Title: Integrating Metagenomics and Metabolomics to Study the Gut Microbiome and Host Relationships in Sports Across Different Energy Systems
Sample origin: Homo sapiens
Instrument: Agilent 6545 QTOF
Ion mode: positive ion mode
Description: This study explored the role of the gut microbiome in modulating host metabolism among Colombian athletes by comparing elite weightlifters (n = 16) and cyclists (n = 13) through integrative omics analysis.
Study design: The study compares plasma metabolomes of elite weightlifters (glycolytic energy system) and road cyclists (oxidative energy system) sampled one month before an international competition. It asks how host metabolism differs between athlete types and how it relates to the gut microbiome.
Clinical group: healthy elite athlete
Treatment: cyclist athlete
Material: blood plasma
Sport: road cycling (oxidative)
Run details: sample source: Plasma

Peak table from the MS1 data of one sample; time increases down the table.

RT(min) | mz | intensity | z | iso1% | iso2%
17.60 | 790.693 | 2.2e3 | - | - | -
17.61 | 628.376 | 7.3e3 | - | - | -
17.61 | 776.594 | 2.1e3 | - | - | -
17.61 | 575.502 | 1.8e3 | - | - | -
17.63 | 691.567 | 6.0e3 | - | - | -
17.63 | 284.332 | 6.0e3 | - | - | -
17.63 | 347.177 | 4.9e3 | - | - | -
17.63 | 504.361 | 4.1e3 | - | - | -
17.63 | 949.470 | 4.0e3 | 1 | 86 | -
17.63 | 830.613 | 3.0e3 | - | - | -
17.63 | 867.501 | 2.0e3 | - | - | -
17.63 | 706.587 | 2.0e3 | - | - | -
17.63 | 878.480 | 2.0e3 | - | - | -
17.63 | 755.573 | 1.6e3 | - | - | -
17.64 | 976.495 | 3.7e3 | - | - | -
17.64 | 815.694 | 3.2e3 | - | - | -
17.64 | 774.634 | 3.1e3 | - | - | -
17.64 | 930.492 | 2.7e3 | - | - | -
17.64 | 194.118 | 2.3e3 | - | - | -
17.64 | 779.578 | 2.2e3 | - | - | -
17.64 | 854.623 | 2.1e3 | - | - | -
17.64 | 135.044 | 2.1e3 | - | - | -
17.64 | 107.049 | 1.8e3 | - | - | -
17.64 | 877.574 | 1.8e3 | - | - | -
17.64 | 741.557 | 1.7e3 | - | - | -
17.64 | 256.300 | 1.7e3 | - | - | -
17.64 | 860.614 | 1.6e3 | - | - | -
17.64 | 587.457 | 1.5e3 | - | - | -
17.66 | 779.542 | 6.8e3 | - | - | -
17.66 | 711.543 | 6.2e3 | 1 | 56 | -
17.66 | 865.528 | 2.9e3 | - | - | -
17.66 | 974.482 | 2.5e3 | 1 | 65 | -
17.66 | 866.497 | 2.3e3 | - | - | -
17.66 | 851.500 | 2.1e3 | - | - | -
17.66 | 800.668 | 2.1e3 | - | - | -
17.66 | 949.497 | 2.1e3 | - | - | -
17.66 | 916.518 | 2.1e3 | - | - | -
17.66 | 710.540 | 1.9e3 | - | - | -
17.66 | 779.601 | 1.7e3 | - | - | -
17.68 | 579.499 | 5.3e3 | 1 | 40 | -
17.68 | 748.579 | 3.0e3 | - | - | -
17.68 | 597.508 | 2.9e3 | - | - | -
17.68 | 920.470 | 2.8e3 | - | - | -
17.68 | 800.613 | 2.7e3 | - | - | -
17.68 | 848.652 | 2.3e3 | - | - | -
17.68 | 748.609 | 2.2e3 | - | - | -
17.68 | 883.975 | 1.7e3 | - | - | -
17.68 | 934.519 | 1.7e3 | - | - | -
17.69 | 752.561 | 5.9e3 | 1 | 54 | -
17.69 | 876.569 | 2.8e3 | - | - | -
17.69 | 728.571 | 2.6e3 | - | - | -
17.69 | 774.543 | 2.4e3 | - | - | -
17.69 | 627.535 | 2.2e3 | - | - | -
17.69 | 825.484 | 2.1e3 | - | - | -
17.71 | 223.064 | 4.1e3 | - | - | -
17.71 | 754.571 | 3.5e3 | - | - | -
17.71 | 752.521 | 2.9e3 | - | - | -
17.71 | 372.102 | 2.5e3 | - | - | -
17.71 | 893.560 | 2.2e3 | - | - | -
17.71 | 225.044 | 1.9e3 | - | - | -
17.71 | 891.545 | 1.8e3 | - | - | -
17.71 | 717.557 | 1.7e3 | - | - | -
17.73 | 670.469 | 4.2e3 | 1 | 63 | -
17.73 | 221.085 | 4.2e3 | - | - | -
17.73 | 342.018 | 2.7e3 | - | - | -
17.73 | 835.659 | 2.6e3 | - | - | -
17.73 | 184.099 | 2.3e3 | - | - | -
17.73 | 557.094 | 2.2e3 | - | - | -
17.73 | 866.528 | 2.1e3 | - | - | -
17.73 | 842.604 | 1.8e3 | - | - | -
17.73 | 742.685 | 1.7e3 | - | - | -
17.74 | 789.562 | 7.3e3 | - | - | -
17.74 | 725.556 | 6.5e3 | - | - | -
17.74 | 823.543 | 4.8e3 | - | - | -
17.74 | 799.667 | 4.1e3 | 1 | 65 | -
17.74 | 829.556 | 3.6e3 | - | - | -
17.74 | 858.597 | 3.2e3 | 1 | 62 | -
17.74 | 846.539 | 3.0e3 | - | - | -
17.74 | 681.493 | 2.6e3 | - | - | -
17.74 | 720.555 | 2.3e3 | - | - | -
17.74 | 790.682 | 2.1e3 | - | - | -
17.74 | 578.487 | 2.0e3 | - | - | -
17.74 | 752.676 | 2.0e3 | - | - | -
17.74 | 831.630 | 1.9e3 | - | - | -
17.74 | 770.709 | 1.8e3 | - | - | -
17.74 | 874.556 | 1.7e3 | - | - | -
17.74 | 867.542 | 1.7e3 | - | - | -
17.74 | 864.518 | 1.6e3 | - | - | -
17.76 | 798.601 | 8.2e3 | 1 | 54 | -
17.76 | 817.593 | 6.6e3 | - | - | -
17.76 | 341.018 | 6.0e3 | - | - | -
17.76 | 814.686 | 5.8e3 | - | - | -
17.76 | 754.540 | 5.5e3 | 1 | 55 | -
17.76 | 147.066 | 5.2e3 | - | - | -
17.76 | 848.547 | 4.9e3 | 1 | 60 | -
17.76 | 816.637 | 4.1e3 | - | - | -
17.76 | 149.058 | 4.1e3 | - | - | -
17.76 | 765.560 | 3.6e3 | - | - | -
17.76 | 618.479 | 3.4e3 | - | - | -
17.76 | 720.590 | 3.4e3 | - | - | -
17.76 | 184.088 | 2.9e3 | - | - | -
17.76 | 850.563 | 2.9e3 | 1 | 59 | -
17.76 | 297.083 | 2.9e3 | - | - | -
17.78 | 751.571 | 8.1e3 | - | - | -
17.78 | 814.572 | 4.0e3 | 1 | 66 | -
17.78 | 802.567 | 2.3e3 | - | - | -
17.78 | 743.664 | 2.2e3 | - | - | -
17.78 | 507.105 | 2.0e3 | - | - | -
17.78 | 856.716 | 2.0e3 | - | - | -
17.79 | 824.613 | 3.4e3 | 1 | 80 | -
17.79 | 835.664 | 2.8e3 | - | - | -
17.79 | 840.587 | 2.4e3 | - | - | -
17.79 | 299.062 | 2.3e3 | - | - | -
17.79 | 828.606 | 2.0e3 | - | - | -
17.79 | 719.539 | 2.0e3 | - | - | -
17.79 | 850.667 | 1.9e3 | - | - | -
17.79 | 820.740 | 1.6e3 | - | - | -
17.81 | 822.542 | 8.2e3 | - | - | -
17.81 | 635.458 | 3.9e3 | - | - | -
17.81 | 904.479 | 3.5e3 | - | - | -
17.81 | 824.649 | 3.4e3 | 1 | 57 | -
17.81 | 748.531 | 2.7e3 | - | - | -
17.81 | 723.540 | 2.3e3 | - | - | -
17.81 | 857.585 | 2.2e3 | - | - | -
17.81 | 816.703 | 2.1e3 | - | - | -
17.81 | 185.078 | 2.1e3 | - | - | -
17.81 | 838.675 | 2.1e3 | - | - | -
17.81 | 880.584 | 1.7e3 | - | - | -
17.81 | 912.990 | 1.6e3 | - | - | -
17.81 | 57.070 | 1.5e3 | - | - | -
17.83 | 659.483 | 4.5e3 | 2 | 82 | -
17.83 | 789.670 | 4.1e3 | - | - | -
17.83 | 799.635 | 3.4e3 | - | - | -
17.83 | 253.253 | 2.8e3 | - | - | -
17.83 | 755.606 | 2.5e3 | - | - | -
17.83 | 823.602 | 2.3e3 | - | - | -
17.83 | 690.614 | 2.1e3 | - | - | -
17.83 | 733.613 | 1.9e3 | - | - | -
17.83 | 71.086 | 1.9e3 | - | - | -
17.83 | 726.614 | 1.8e3 | - | - | -
17.84 | 312.327 | 6.7e3 | - | - | -
17.84 | 740.558 | 3.3e3 | - | - | -
17.84 | 791.621 | 3.1e3 | - | - | -
17.84 | 95.086 | 2.6e3 | - | - | -
17.84 | 117.091 | 2.0e3 | - | - | -
17.84 | 817.652 | 1.9e3 | - | - | -
17.86 | 281.248 | 7.7e3 | - | - | -
17.86 | 773.624 | 5.9e3 | - | - | -
17.86 | 719.574 | 2.6e3 | - | - | -
17.86 | 755.567 | 2.3e3 | - | - | -
17.86 | 928.483 | 2.1e3 | - | - | -
17.86 | 776.569 | 2.1e3 | - | - | -
17.86 | 585.374 | 2.0e3 | - | - | -
17.86 | 263.238 | 1.9e3 | - | - | -
17.86 | 872.543 | 1.7e3 | - | - | -
17.86 | 899.500 | 1.7e3 | - | - | -
17.88 | 445.120 | 7.9e3 | 1 | 42 | 34
17.88 | 820.528 | 6.3e3 | 1 | 66 | -
17.88 | 747.606 | 5.3e3 | 1 | 44 | -
17.88 | 429.089 | 3.8e3 | - | - | -
17.88 | 800.541 | 3.2e3 | 2 | 72 | -
17.88 | 890.521 | 2.8e3 | - | - | -
17.88 | 91.940 | 2.7e3 | - | - | -
17.88 | 90.933 | 2.3e3 | - | - | -
17.88 | 796.739 | 2.1e3 | - | - | -
17.88 | 801.681 | 2.0e3 | - | - | -
17.88 | 790.705 | 1.9e3 | - | - | -
17.88 | 960.419 | 1.7e3 | - | - | -
17.89 | 102.954 | 4.6e3 | - | - | -
17.89 | 336.327 | 2.6e3 | - | - | -
17.89 | 865.507 | 2.4e3 | 1 | 86 | -
17.89 | 846.636 | 1.8e3 | - | - | -
17.91 | 59.930 | 7.2e3 | - | - | -
17.91 | 862.501 | 6.7e3 | 1 | 48 | -
17.91 | 100.976 | 2.0e3 | - | - | -
17.91 | 875.503 | 2.0e3 | - | - | -
17.91 | 699.544 | 2.0e3 | - | - | -
17.93 | 75.954 | 3.2e3 | - | - | -
17.93 | 62.929 | 2.4e3 | - | - | -
17.93 | 706.539 | 2.4e3 | - | - | -
17.93 | 254.855 | 1.9e3 | - | - | -
17.93 | 324.791 | 1.8e3 | - | - | -
17.93 | 104.953 | 1.6e3 | - | - | -
17.93 | 75.970 | 1.4e3 | - | - | -
17.94 | 886.511 | 5.7e3 | 1 | 56 | 102
17.94 | 252.858 | 4.9e3 | - | - | -
17.94 | 148.868 | 2.2e3 | - | - | -
17.94 | 1008.427 | 2.2e3 | - | - | -
17.94 | 799.571 | 2.2e3 | - | - | -
17.94 | 419.316 | 2.1e3 | - | - | -
17.94 | 912.522 | 1.5e3 | - | - | -
17.96 | 860.498 | 8.2e3 | 1 | 58 | -
17.96 | 884.499 | 6.2e3 | 1 | 59 | -
17.96 | 250.863 | 6.1e3 | - | - | -
17.96 | 115.964 | 3.9e3 | - | - | -
17.96 | 502.331 | 3.5e3 | - | - | -
17.96 | 149.875 | 3.2e3 | - | - | -
17.96 | 86.941 | 3.0e3 | - | - | -
17.96 | 504.346 | 2.7e3 | - | - | -
17.96 | 801.546 | 2.6e3 | - | - | -
